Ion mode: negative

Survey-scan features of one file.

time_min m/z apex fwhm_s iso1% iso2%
8.17 195.807 2.1e1 10 - -
8.17 153.869 6.1e0 4 - -
8.18 117.930 1.8e1 15 - -
8.19 172.828 2.4e1 6 - -
8.19 162.981 1.2e1 4 - -
8.19 174.827 1.1e1 5 - -
8.19 174.872 9.1e0 7 - -
8.19 163.847 7.1e0 5 - -
8.20 125.873 3.3e1 14 - -
8.20 118.996 1.0e1 3 - -
8.21 127.868 2.4e1 5 - -
8.21 134.882 1.1e1 4 - -
8.21 677.155 7.1e0 6 - -
8.21 177.848 7.1e0 3 - -
8.22 161.867 1.6e1 5 - -
8.22 174.834 1.2e1 7 - -
8.22 125.904 6.1e0 7 - -
8.22 165.846 4.1e0 4 - -
8.23 102.946 2.0e1 3 - -
8.23 103.921 9.1e0 7 - -
8.23 197.856 7.0e0 5 - -
8.24 162.835 2.5e1 5 - -
8.24 100.931 1.2e1 3 - -
8.25 206.974 9.0e0 6 - -
8.25 262.859 7.1e0 5 - -
8.25 562.089 2.2e1 4 - -
8.27 125.870 3.0e1 7 - -
8.27 563.106 1.6e1 6 - -
8.27 177.844 6.1e0 4 - -
8.27 201.806 5.2e0 3 - -
8.28 134.871 6.9e0 5 - -
8.28 101.938 6.0e0 3 - -
8.29 125.874 3.7e1 11 - -
8.29 122.891 9.4e0 5 - -
8.30 564.100 6.1e0 7 - -
8.30 172.830 2.5e1 16 - -
8.30 141.872 1.1e1 6 - -
8.31 278.839 4.1e0 5 - -
8.31 125.934 4.1e0 4 - -
8.33 157.864 7.1e0 5 - -
